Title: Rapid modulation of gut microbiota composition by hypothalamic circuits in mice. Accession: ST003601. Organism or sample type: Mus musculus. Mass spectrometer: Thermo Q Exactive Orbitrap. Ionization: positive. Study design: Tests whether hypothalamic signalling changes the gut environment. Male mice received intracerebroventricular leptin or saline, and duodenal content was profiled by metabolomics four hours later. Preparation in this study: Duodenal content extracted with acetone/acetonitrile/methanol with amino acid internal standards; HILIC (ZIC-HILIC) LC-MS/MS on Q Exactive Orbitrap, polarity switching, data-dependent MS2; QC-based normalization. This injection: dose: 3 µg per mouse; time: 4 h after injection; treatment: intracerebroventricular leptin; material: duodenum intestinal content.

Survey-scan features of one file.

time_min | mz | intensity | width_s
18.63 | 284.1325 | 8.8e4 | 13
18.68 | 246.1558 | 3.2e5 | 16
18.73 | 218.1498 | 4.4e5 | 16
18.73 | 206.1518 | 4.1e5 | 16
18.73 | 261.1554 | 3.3e5 | 13
18.73 | 275.1710 | 2.2e5 | 13
18.73 | 283.1374 | 7.9e4 | 13
18.73 | 318.1769 | 6.0e4 | 13
18.73 | 341.1562 | 5.8e4 | 16
18.73 | 335.1921 | 4.8e4 | 19
18.73 | 314.1455 | 4.5e4 | 23
18.73 | 132.1070 | 3.6e4 | 42
18.73 | 200.1393 | 3.2e4 | 83
18.79 | 330.2077 | 7.0e4 | 13
18.79 | 175.1441 | 6.2e4 | 13
18.79 | 186.1236 | 3.3e4 | 39
18.89 | 291.1657 | 5.7e4 | 13
18.95 | 234.1446 | 9.0e5 | 13
18.95 | 141.1134 | 5.4e5 | 29
18.95 | 256.1264 | 1.8e5 | 13
18.95 | 130.1338 | 8.7e4 | 13
18.95 | 341.1037 | 4.1e4 | 13
19.00 | 144.9821 | 1.1e6 | 16
19.00 | 114.0336 | 7.5e4 | 87
19.00 | 170.1287 | 4.0e4 | 16
19.00 | 214.1549 | 3.2e4 | 29
19.06 | 130.1590 | 9.0e5 | 55
19.06 | 226.1548 | 4.0e4 | 132
19.11 | 79.9898 | 6.2e5 | 106
19.11 | 114.0627 | 2.6e5 | 67
19.11 | 114.0624 | 2.5e5 | 90
19.11 | 521.5121 | 1.3e5 | 559
19.11 | 634.5403 | 1.3e5 | 726
19.11 | 156.1495 | 1.1e5 | 13
19.11 | 638.5717 | 8.6e4 | 498
19.11 | 269.1071 | 8.1e4 | 652
19.11 | 156.1131 | 4.8e4 | 45
19.11 | 115.0726 | 4.6e4 | 87
19.11 | 538.5184 | 3.4e4 | 87
19.11 | 132.1131 | 3.1e4 | 64
19.16 | 83.0396 | 1.0e5 | 16
19.16 | 97.0396 | 7.0e4 | 1002
19.16 | 141.9833 | 3.5e4 | 96
19.16 | 72.0445 | 3.2e4 | 129
19.22 | 109.0761 | 1.0e5 | 22
19.22 | 223.9615 | 3.6e4 | 100
19.27 | 190.9793 | 6.1e4 | 19
19.27 | 395.7155 | 4.9e4 | 22
19.32 | 83.0400 | 1.3e5 | 38
19.32 | 155.9738 | 3.7e4 | 421
19.38 | 114.0552 | 8.4e4 | 273
19.38 | 144.1496 | 6.4e4 | 13
19.38 | 140.1069 | 3.7e4 | 321
19.38 | 240.9436 | 3.2e4 | 90
19.38 | 294.2271 | 3.2e4 | 267
19.43 | 83.0579 | 2.9e5 | 58
19.43 | 83.0803 | 1.3e5 | 32
19.43 | 81.0424 | 9.1e4 | 96
19.53 | 246.1809 | 5.0e4 | 13
19.59 | 88.0757 | 9.9e5 | 141
19.59 | 142.9480 | 1.1e5 | 189
19.59 | 277.9217 | 5.6e4 | 80
19.59 | 161.1648 | 4.8e4 | 19
19.59 | 95.0635 | 3.2e4 | 70
19.64 | 130.1590 | 9.2e5 | 164
19.64 | 107.9668 | 9.0e5 | 106
19.64 | 123.9408 | 2.1e5 | 99
19.64 | 165.9254 | 9.3e4 | 99
19.64 | 241.0016 | 8.6e4 | 112
19.64 | 82.9449 | 4.5e4 | 183
19.64 | 250.9028 | 3.7e4 | 90
19.64 | 158.1539 | 3.3e4 | 325
19.69 | 227.9255 | 4.3e4 | 80
19.69 | 150.1277 | 3.3e4 | 138
19.75 | 79.9898 | 5.8e5 | 32
19.75 | 110.0600 | 1.3e5 | 61
19.80 | 148.9934 | 3.3e5 | 96
19.80 | 131.1291 | 3.3e5 | 16
19.80 | 183.9651 | 3.5e4 | 96
19.80 | 291.0325 | 3.3e4 | 16
19.91 | 192.9444 | 2.2e5 | 99
19.91 | 208.9182 | 7.4e4 | 90
19.96 | 158.9640 | 7.3e4 | 196
19.96 | 121.9744 | 5.5e4 | 170
19.96 | 132.0032 | 3.3e4 | 35
20.02 | 113.0841 | 5.9e4 | 16
20.02 | 136.0870 | 4.5e4 | 16
20.07 | 188.1757 | 8.7e5 | 16
20.12 | 150.0583 | 8.0e5 | 135
20.12 | 103.1230 | 4.0e4 | 13
20.18 | 144.9821 | 1.2e6 | 23
20.18 | 69.0449 | 1.5e5 | 726
20.18 | 85.0761 | 4.7e4 | 128
20.34 | 181.9882 | 2.3e5 | 23
20.34 | 196.0039 | 5.3e4 | 23
20.39 | 159.1492 | 1.8e5 | 13
20.39 | 227.9537 | 3.3e4 | 55
20.45 | 144.9821 | 1.3e6 | 48
20.45 | 181.0284 | 6.4e5 | 42
20.45 | 141.1134 | 5.0e5 | 238
